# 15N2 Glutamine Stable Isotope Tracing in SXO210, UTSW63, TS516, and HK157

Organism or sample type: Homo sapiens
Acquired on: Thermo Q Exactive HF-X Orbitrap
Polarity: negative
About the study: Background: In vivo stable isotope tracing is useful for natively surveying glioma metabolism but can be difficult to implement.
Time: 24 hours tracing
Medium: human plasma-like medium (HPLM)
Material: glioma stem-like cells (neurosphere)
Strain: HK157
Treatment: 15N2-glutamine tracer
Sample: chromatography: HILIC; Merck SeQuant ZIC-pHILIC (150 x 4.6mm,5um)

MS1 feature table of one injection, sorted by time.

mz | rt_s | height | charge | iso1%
213.013 | 396 | 1.7e5 | - | -
150.017 | 396 | 8.8e4 | - | -
168.985 | 396 | 8.6e4 | - | -
89.026 | 397 | 9.6e4 | - | -
169.029 | 397 | 9.5e4 | - | -
388.116 | 397 | 6.9e4 | - | -
385.113 | 397 | 5.6e4 | - | -
162.940 | 399 | 1.4e5 | - | -
463.014 | 399 | 4.9e4 | - | -
121.944 | 399 | 4.7e4 | - | -
338.043 | 400 | 2.4e5 | - | -
237.084 | 400 | 1.3e5 | - | -
381.011 | 400 | 8.3e4 | - | -
448.179 | 400 | 5.7e4 | - | -
523.035 | 400 | 5.4e4 | - | -
138.031 | 400 | 5.2e4 | - | -
156.998 | 400 | 5.0e4 | - | -
273.031 | 400 | 4.1e4 | - | -
341.076 | 401 | 2.5e5 | 1 | 11
257.058 | 401 | 1.3e5 | - | -
79.957 | 401 | 6.7e4 | - | -
505.082 | 401 | 6.3e4 | - | -
381.069 | 401 | 5.0e4 | - | -
535.127 | 401 | 4.5e4 | - | -
194.940 | 401 | 4.5e4 | - | -
275.047 | 402 | 5.5e5 | 1 | 9
513.146 | 402 | 3.8e5 | 1 | 17
357.050 | 402 | 2.0e5 | - | -
238.091 | 402 | 1.2e5 | - | -
475.190 | 402 | 1.0e5 | - | -
168.949 | 402 | 9.0e4 | - | -
238.088 | 402 | 8.5e4 | - | -
396.985 | 402 | 7.5e4 | - | -
579.175 | 402 | 5.9e4 | - | -
519.154 | 402 | 5.8e4 | - | -
413.017 | 402 | 5.7e4 | - | -
595.149 | 402 | 5.6e4 | - | -
477.083 | 402 | 4.8e4 | - | -
384.986 | 402 | 4.7e4 | - | -
483.100 | 402 | 4.4e4 | - | -
201.025 | 403 | 8.2e5 | 1 | 12
335.068 | 403 | 5.0e5 | - | -
295.050 | 403 | 3.7e5 | 1 | 9
401.097 | 403 | 1.9e5 | - | -
439.053 | 403 | 1.6e5 | - | -
417.071 | 403 | 1.3e5 | - | -
423.079 | 403 | 1.3e5 | - | -
521.056 | 403 | 1.0e5 | - | -
311.024 | 403 | 9.8e4 | - | -
397.043 | 403 | 9.6e4 | - | -
395.080 | 403 | 8.5e4 | - | -
168.985 | 403 | 7.4e4 | - | -
617.131 | 403 | 7.2e4 | - | -
417.155 | 403 | 6.8e4 | - | -
537.030 | 403 | 6.6e4 | - | -
337.066 | 403 | 4.9e4 | - | -
237.157 | 404 | 1.4e5 | - | -
478.988 | 404 | 5.5e4 | - | -
603.059 | 404 | 4.6e4 | - | -
539.009 | 404 | 4.6e4 | - | -
187.072 | 405 | 5.5e4 | - | -
101.062 | 407 | 7.0e4 | - | -
202.029 | 407 | 5.9e4 | - | -
299.006 | 408 | 1.1e5 | - | -
320.997 | 408 | 7.7e4 | - | -
187.010 | 408 | 5.7e4 | - | -
132.982 | 408 | 5.0e4 | - | -
236.992 | 409 | 1.2e5 | - | -
426.961 | 409 | 1.2e5 | - | -
141.020 | 409 | 1.0e5 | - | -
482.928 | 409 | 6.3e4 | - | -
416.898 | 409 | 5.8e4 | - | -
183.027 | 409 | 5.1e4 | - | -
338.998 | 409 | 4.6e4 | - | -
142.996 | 409 | 4.3e4 | - | -
127.001 | 410 | 7.0e5 | - | -
223.020 | 410 | 2.4e5 | - | -
174.992 | 410 | 1.8e5 | - | -
230.032 | 410 | 1.7e5 | 1 | 12
220.119 | 410 | 1.5e5 | - | -
141.013 | 410 | 1.1e5 | - | -
143.021 | 410 | 8.1e4 | - | -
228.049 | 410 | 7.5e4 | - | -
403.000 | 410 | 6.9e4 | - | -
231.023 | 410 | 5.5e4 | - | -
564.930 | 410 | 4.7e4 | - | -
168.028 | 410 | 4.4e4 | - | -
116.928 | 410 | 4.2e4 | - | -
141.025 | 410 | 4.0e4 | - | -
72.993 | 411 | 7.3e5 | - | -
142.975 | 411 | 1.8e5 | - | -
305.023 | 411 | 1.2e5 | - | -
360.989 | 411 | 1.2e5 | - | -
105.019 | 411 | 7.2e4 | - | -
524.938 | 411 | 6.5e4 | - | -
387.026 | 411 | 6.3e4 | - | -
458.909 | 411 | 5.5e4 | - | -
508.964 | 411 | 5.3e4 | - | -
564.873 | 411 | 4.1e4 | - | -
170.997 | 412 | 3.5e5 | - | -
217.029 | 412 | 2.8e5 | - | -
141.047 | 412 | 1.9e5 | - | -
140.985 | 412 | 1.8e5 | - | -
120.038 | 412 | 1.4e5 | - | -
157.036 | 412 | 6.2e4 | - | -
262.069 | 414 | 3.2e5 | 1 | 11
137.035 | 414 | 1.7e5 | - | -
278.043 | 414 | 1.2e5 | - | -
300.025 | 414 | 1.1e5 | - | -
174.954 | 414 | 7.7e4 | - | -
382.028 | 414 | 6.2e4 | - | -
360.046 | 414 | 5.6e4 | - | -
127.003 | 414 | 5.2e4 | - | -
450.922 | 414 | 4.3e4 | - | -
185.994 | 415 | 7.1e5 | 1 | 14
154.947 | 415 | 2.7e5 | - | -
202.048 | 415 | 2.2e5 | - | -
218.022 | 415 | 1.3e5 | - | -
284.051 | 415 | 1.2e5 | - | -
238.025 | 415 | 6.2e4 | - | -
344.073 | 415 | 5.6e4 | - | -
184.022 | 415 | 5.4e4 | - | -
464.031 | 415 | 5.1e4 | - | -
163.040 | 415 | 4.4e4 | - | -
498.901 | 415 | 4.3e4 | - | -
265.044 | 416 | 6.1e4 | - | -
360.130 | 416 | 4.4e4 | - | -
102.019 | 417 | 7.7e5 | - | -
105.019 | 417 | 6.4e4 | - | -
101.981 | 419 | 5.1e4 | - | -
159.965 | 419 | 4.8e4 | - | -
205.052 | 419 | 4.1e4 | - | -
128.010 | 421 | 4.3e5 | - | -
99.006 | 421 | 3.0e5 | - | -
286.916 | 421 | 8.2e4 | - | -
143.991 | 422 | 2.1e5 | - | -
162.940 | 422 | 6.9e4 | - | -
94.980 | 425 | 5.9e5 | - | -
173.957 | 425 | 9.7e4 | - | -
192.087 | 425 | 5.1e4 | - | -
102.056 | 427 | 7.8e5 | - | -
234.999 | 427 | 1.3e5 | - | -
228.018 | 427 | 1.0e5 | - | -
174.978 | 427 | 7.8e4 | - | -
320.914 | 427 | 5.1e4 | - | -
210.954 | 428 | 7.1e4 | - | -
114.980 | 428 | 4.3e4 | - | -
169.029 | 429 | 1.0e5 | - | -
109.004 | 430 | 3.9e5 | - | -
218.033 | 430 | 7.0e4 | - | -
496.013 | 430 | 4.7e4 | - | -
230.032 | 431 | 2.0e5 | - | -
360.080 | 431 | 1.9e5 | 1 | 13
382.062 | 431 | 1.7e5 | - | -
196.124 | 431 | 1.1e5 | - | -
358.018 | 431 | 9.9e4 | - | -
196.069 | 431 | 7.1e4 | - | -
375.989 | 431 | 4.3e4 | - | -
464.065 | 431 | 4.0e4 | - | -
294.051 | 432 | 3.3e5 | 1 | 8
431.112 | 432 | 2.5e5 | - | -
398.036 | 432 | 1.9e5 | 1 | 14
281.052 | 432 | 1.7e5 | - | -
373.992 | 432 | 1.5e5 | - | -
376.054 | 432 | 1.2e5 | - | -
414.010 | 432 | 9.4e4 | - | -
198.015 | 432 | 7.8e4 | - | -
297.026 | 432 | 6.5e4 | - | -
497.141 | 432 | 6.3e4 | - | -
384.985 | 432 | 6.1e4 | - | -
389.966 | 432 | 5.5e4 | - | -
475.075 | 432 | 5.4e4 | - | -
352.010 | 432 | 5.3e4 | - | -
440.021 | 432 | 5.3e4 | - | -
471.969 | 432 | 4.7e4 | - | -
254.033 | 434 | 7.6e5 | 1 | 7
369.121 | 434 | 5.8e5 | 1 | 12
415.138 | 434 | 5.7e5 | 1 | 16
270.007 | 434 | 2.9e5 | - | -
371.136 | 434 | 2.9e5 | - | -
274.051 | 434 | 2.3e5 | 1 | 18
393.156 | 434 | 2.3e5 | - | -
285.045 | 434 | 2.0e5 | - | -
376.138 | 434 | 1.6e5 | - | -
244.067 | 434 | 1.6e5 | - | -
368.124 | 434 | 1.6e5 | - | -
152.002 | 434 | 1.3e5 | - | -
473.096 | 434 | 1.0e5 | - | -
181.029 | 434 | 8.8e4 | - | -
163.061 | 434 | 8.7e4 | - | -
316.033 | 434 | 8.4e4 | - | -
168.985 | 434 | 8.1e4 | - | -
370.140 | 434 | 7.8e4 | - | -
480.039 | 434 | 7.8e4 | - | -
489.070 | 434 | 7.3e4 | - | -
455.995 | 434 | 7.0e4 | - | -
241.093 | 434 | 6.9e4 | - | -
378.153 | 434 | 6.6e4 | - | -
349.947 | 434 | 6.1e4 | - | -
181.067 | 434 | 6.1e4 | - | -
